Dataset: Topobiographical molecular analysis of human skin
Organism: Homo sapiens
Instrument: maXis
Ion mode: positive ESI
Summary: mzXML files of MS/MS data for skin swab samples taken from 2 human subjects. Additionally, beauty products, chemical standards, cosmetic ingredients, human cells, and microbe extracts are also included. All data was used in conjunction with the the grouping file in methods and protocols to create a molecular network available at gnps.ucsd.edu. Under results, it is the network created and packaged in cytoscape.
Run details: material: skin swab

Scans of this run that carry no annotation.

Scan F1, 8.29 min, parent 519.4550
major (> 50 %): m/z 510.888; 511.393
moderate (10–50 %): m/z 513.374; 173.151; 214.155; 115.112; 289.237; 514.367; 513.866; 269.718

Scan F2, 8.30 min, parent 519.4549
major (> 50 %): m/z 510.890
moderate (10–50 %): m/z 511.389; 173.154; 513.368; 231.195; 511.892; 233.173; 513.873; 514.367; 214.155

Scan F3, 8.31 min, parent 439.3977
major (> 50 %): m/z 421.353; 149.096; 189.161; 157.100; 247.204; 128.119; 123.114; 137.058; 119.084; 137.093

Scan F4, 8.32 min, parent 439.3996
major (> 50 %): m/z 133.098; 149.094; 121.103; 123.116; 239.153; 107.085
moderate (10–50 %): m/z 422.352; 424.363; 163.145; 231.197

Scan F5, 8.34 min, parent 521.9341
major (> 50 %): m/z 513.365; 510.887; 173.154; 511.393; 513.873; 519.402
moderate (10–50 %): m/z 519.906; 512.395; 514.374; 117.090

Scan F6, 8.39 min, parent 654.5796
major (> 50 %): m/z 338.107; 337.106
moderate (10–50 %): m/z 339.110; 269.287; 249.155; 132.081; 191.041; 314.317; 415.201; 309.207

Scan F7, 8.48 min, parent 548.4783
major (> 50 %): m/z 539.912; 540.415
moderate (10–50 %): m/z 542.380; 173.152; 543.407; 540.931; 280.262; 542.905; 545.424; 295.219

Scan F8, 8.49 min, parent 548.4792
major (> 50 %): m/z 539.910
moderate (10–50 %): m/z 540.414; 540.916; 542.888; 542.392; 173.151; 269.721; 231.195; 115.111; 337.111

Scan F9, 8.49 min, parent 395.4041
major (> 50 %): m/z 133.101; 119.084; 145.100; 159.115; 105.070; 153.160
moderate (10–50 %): m/z 202.170; 261.256; 289.287; 117.067

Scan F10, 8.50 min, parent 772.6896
major (> 50 %): m/z 756.600; 755.585; 111.116; 457.315
moderate (10–50 %): m/z 769.561; 610.487; 770.045; 689.847; 424.339; 770.601

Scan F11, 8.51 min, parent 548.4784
major (> 50 %): m/z 539.913; 540.413; 173.153
moderate (10–50 %): m/z 540.920; 542.390; 542.890; 115.111; 231.197; 117.092; 175.131

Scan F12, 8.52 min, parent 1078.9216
major (> 50 %): m/z 173.157; 115.114
moderate (10–50 %): m/z 208.917; 1061.794; 264.917; 300.773; 327.303; 405.315; 591.397; 1063.833

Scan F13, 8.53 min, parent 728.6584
major (> 50 %): m/z 711.563; 301.194; 177.112; 265.173; 337.102; 712.565
moderate (10–50 %): m/z 109.098; 712.509; 133.087; 142.109

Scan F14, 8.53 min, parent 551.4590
major (> 50 %): m/z 539.910; 548.426; 548.925; 542.391
moderate (10–50 %): m/z 542.888; 549.426; 540.415; 233.173; 173.154; 540.914

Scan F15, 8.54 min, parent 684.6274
major (> 50 %): m/z 667.536; 668.536
moderate (10–50 %): m/z 684.636; 177.109; 366.140; 265.159; 338.115; 337.098; 415.258; 221.140

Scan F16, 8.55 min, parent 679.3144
major (> 50 %): m/z 365.136
moderate (10–50 %): m/z 337.105; 366.139
minor (≤ 10 %): m/z 338.109; 283.261; 367.141; 676.609; 284.269; 677.501; 677.462

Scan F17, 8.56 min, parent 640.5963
major (> 50 %): m/z 623.507
moderate (10–50 %): m/z 624.508; 177.113; 535.477
minor (≤ 10 %): m/z 371.222; 625.510; 341.345; 265.163; 385.363; 133.089

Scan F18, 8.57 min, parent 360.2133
major (> 50 %): m/z 163.075; 105.034
moderate (10–50 %): m/z 164.078
minor (≤ 10 %): m/z 106.038; 107.041; 107.971; 291.192; 337.204; 221.112; 261.035

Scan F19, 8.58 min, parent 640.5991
major (> 50 %): m/z 623.510; 624.517; 133.087
moderate (10–50 %): m/z 371.227; 341.343; 125.132; 423.366; 337.102; 321.263; 385.364

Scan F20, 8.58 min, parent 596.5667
major (> 50 %): m/z 579.483
moderate (10–50 %): m/z 327.200; 580.478; 341.340; 221.141; 153.128; 185.222; 197.222; 235.123; 544.515

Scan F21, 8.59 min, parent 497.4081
major (> 50 %): m/z 494.567; 355.257; 495.567; 331.219; 399.267; 176.159; 155.127; 247.170; 313.241; 361.770

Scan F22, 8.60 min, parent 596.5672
major (> 50 %): m/z 579.482
moderate (10–50 %): m/z 580.486; 327.198; 133.088; 177.113; 221.134; 385.371
minor (≤ 10 %): m/z 593.472; 581.489; 169.197

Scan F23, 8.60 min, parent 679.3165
major (> 50 %): m/z 365.137; 337.104
moderate (10–50 %): m/z 366.139; 676.606
minor (≤ 10 %): m/z 338.108; 677.615; 183.101; 173.132; 283.262; 551.375

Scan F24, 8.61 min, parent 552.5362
major (> 50 %): m/z 535.458
moderate (10–50 %): m/z 536.460; 283.173; 341.341; 550.621; 226.951; 466.369
minor (≤ 10 %): m/z 284.179; 177.111; 281.249

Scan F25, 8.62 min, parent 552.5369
major (> 50 %): m/z 535.454
moderate (10–50 %): m/z 536.456; 283.176; 133.085; 537.462; 284.184; 385.363; 177.112; 265.163; 341.338

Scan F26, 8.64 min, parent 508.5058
major (> 50 %): m/z 491.428
moderate (10–50 %): m/z 492.432; 239.148; 133.085
minor (≤ 10 %): m/z 177.110; 151.095; 221.139; 493.429; 99.042; 341.338

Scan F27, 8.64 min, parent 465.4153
major (> 50 %): m/z 447.405; 421.355
moderate (10–50 %): m/z 195.120; 194.992; 448.400; 227.241; 243.166; 239.150; 251.198; 110.058

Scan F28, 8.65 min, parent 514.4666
major (> 50 %): m/z 365.151; 223.162; 215.947; 473.375; 200.168; 243.202
moderate (10–50 %): m/z 244.094; 276.279; 474.293; 326.207

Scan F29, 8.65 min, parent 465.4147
major (> 50 %): m/z 447.403
moderate (10–50 %): m/z 448.407; 195.125; 133.085; 341.340
minor (≤ 10 %): m/z 196.129; 381.312; 421.342; 463.383; 155.179

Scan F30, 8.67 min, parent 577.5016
major (> 50 %): m/z 568.933
moderate (10–50 %): m/z 569.433; 571.408; 569.945; 337.107; 261.109; 173.154; 269.714; 571.912; 298.739

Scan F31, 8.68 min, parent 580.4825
major (> 50 %): m/z 577.949; 577.447; 578.452
moderate (10–50 %): m/z 568.928; 571.416; 173.151; 569.439; 272.193; 569.941; 269.718

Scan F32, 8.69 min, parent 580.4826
major (> 50 %): m/z 577.950; 578.451
moderate (10–50 %): m/z 577.447; 569.435; 568.934; 571.414; 569.932; 571.913; 173.154; 231.196

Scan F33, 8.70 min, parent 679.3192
major (> 50 %): m/z 365.134
moderate (10–50 %): m/z 337.104; 366.137; 338.107; 283.263
minor (≤ 10 %): m/z 677.612; 676.609; 508.805; 254.180; 296.194

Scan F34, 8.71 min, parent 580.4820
major (> 50 %): m/z 577.949; 577.446; 568.936; 578.449
moderate (10–50 %): m/z 173.153; 569.436; 571.411; 569.933; 231.196; 571.911

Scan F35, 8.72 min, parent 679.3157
major (> 50 %): m/z 365.136
moderate (10–50 %): m/z 337.105; 366.139; 338.106
minor (≤ 10 %): m/z 677.458; 283.263; 676.608; 677.602; 284.264; 340.252

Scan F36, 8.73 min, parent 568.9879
major (> 50 %): m/z 173.154; 231.197; 269.716; 214.153; 298.739
moderate (10–50 %): m/z 552.498; 174.153; 289.239; 115.113; 175.134

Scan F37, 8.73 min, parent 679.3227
major (> 50 %): m/z 365.136; 337.104
moderate (10–50 %): m/z 366.138; 338.110; 676.607; 367.136
minor (≤ 10 %): m/z 367.163; 677.620; 283.262; 436.113

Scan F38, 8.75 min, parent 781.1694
major (> 50 %): m/z 337.105; 465.369
moderate (10–50 %): m/z 466.376; 338.110; 366.128; 365.132; 115.114; 231.194; 779.576; 467.363

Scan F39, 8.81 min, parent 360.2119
major (> 50 %): m/z 163.075
moderate (10–50 %): m/z 105.033; 164.077
minor (≤ 10 %): m/z 106.036; 293.068; 125.101; 231.203; 192.945; 307.190; 315.046

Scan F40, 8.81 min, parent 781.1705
major (> 50 %): m/z 465.373; 365.134; 337.104; 115.113
moderate (10–50 %): m/z 173.157; 466.371; 117.090; 255.229; 283.259; 366.135

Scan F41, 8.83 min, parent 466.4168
major (> 50 %): m/z 149.062; 284.268; 115.038; 98.071; 123.117
moderate (10–50 %): m/z 110.112; 464.112; 149.168; 106.034; 203.184

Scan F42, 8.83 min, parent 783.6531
major (> 50 %): m/z 780.595; 781.095; 365.136; 781.597
moderate (10–50 %): m/z 782.092; 471.307; 337.105; 366.141; 175.134; 117.090

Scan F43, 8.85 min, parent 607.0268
major (> 50 %): m/z 597.947
moderate (10–50 %): m/z 115.108; 604.557; 605.467; 255.223; 600.424; 598.458; 356.341; 173.156; 117.089

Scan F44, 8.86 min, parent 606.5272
major (> 50 %): m/z 597.953; 598.453; 598.961
moderate (10–50 %): m/z 365.129; 600.434; 269.714; 604.549; 214.150; 600.944; 173.155

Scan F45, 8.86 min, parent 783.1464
major (> 50 %): m/z 780.595; 781.096; 365.135
moderate (10–50 %): m/z 781.597; 173.154; 115.111
minor (≤ 10 %): m/z 231.196; 337.104; 185.131; 366.136

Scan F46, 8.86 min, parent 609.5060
major (> 50 %): m/z 423.361; 606.469; 606.969
moderate (10–50 %): m/z 607.472; 598.452; 173.155; 597.950; 231.195; 600.936; 424.366

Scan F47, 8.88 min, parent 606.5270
major (> 50 %): m/z 598.457; 597.951
moderate (10–50 %): m/z 598.953; 173.153; 600.927; 365.134; 600.428; 233.173; 117.091; 175.131

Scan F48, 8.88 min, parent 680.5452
major (> 50 %): m/z 663.452; 365.135
moderate (10–50 %): m/z 439.205; 337.104; 383.141; 664.456; 327.077; 366.139; 495.265; 384.143

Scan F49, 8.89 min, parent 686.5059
major (> 50 %): m/z 684.577; 293.030; 177.111; 309.265; 441.213; 678.783; 267.154; 204.142; 205.084; 210.146

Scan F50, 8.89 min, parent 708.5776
major (> 50 %): m/z 365.136; 663.453
moderate (10–50 %): m/z 439.204; 664.457; 383.139; 366.136; 384.139; 495.265; 496.269; 440.209

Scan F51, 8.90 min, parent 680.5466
major (> 50 %): m/z 663.452; 365.135; 383.141; 439.202
moderate (10–50 %): m/z 337.103; 327.079; 664.455; 495.265; 366.140; 328.080

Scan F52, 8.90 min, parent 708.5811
major (> 50 %): m/z 365.137; 663.453; 439.202; 383.141
moderate (10–50 %): m/z 664.454; 366.139; 495.263; 496.261; 327.078; 251.043

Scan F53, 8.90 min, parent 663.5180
major (> 50 %): m/z 327.079; 383.140; 607.391; 439.204
moderate (10–50 %): m/z 328.081; 384.142; 608.390; 147.120; 551.333; 251.047

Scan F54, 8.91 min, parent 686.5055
major (> 50 %): m/z 665.460; 666.471; 684.494
moderate (10–50 %): m/z 683.561; 309.228; 323.265; 339.124; 107.087; 386.147; 313.266

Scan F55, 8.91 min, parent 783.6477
major (> 50 %): m/z 781.093; 780.594
moderate (10–50 %): m/z 781.596; 365.135; 782.095; 173.152; 174.155; 117.089; 366.133
minor (≤ 10 %): m/z 369.265

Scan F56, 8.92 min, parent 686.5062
major (> 50 %): m/z 665.463; 666.468
moderate (10–50 %): m/z 384.147; 131.068; 173.093; 214.155; 683.549; 185.133; 231.212; 303.250

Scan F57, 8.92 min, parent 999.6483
major (> 50 %): m/z 337.105
moderate (10–50 %): m/z 685.434; 338.107
minor (≤ 10 %): m/z 686.442; 339.107; 282.066; 980.167; 109.100; 200.872; 407.411

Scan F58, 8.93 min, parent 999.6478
major (> 50 %): m/z 337.105
moderate (10–50 %): m/z 338.109; 685.435
minor (≤ 10 %): m/z 686.440; 687.440; 335.180; 339.104; 340.352; 241.006; 507.872

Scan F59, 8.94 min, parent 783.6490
major (> 50 %): m/z 780.592; 781.095; 781.594
moderate (10–50 %): m/z 173.153; 115.111; 782.096; 365.138; 233.178
minor (≤ 10 %): m/z 337.103; 311.216

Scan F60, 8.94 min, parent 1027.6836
major (> 50 %): m/z 365.135
moderate (10–50 %): m/z 366.135; 685.438
minor (≤ 10 %): m/z 686.440; 496.270; 360.199; 471.267; 863.398; 551.347; 720.298
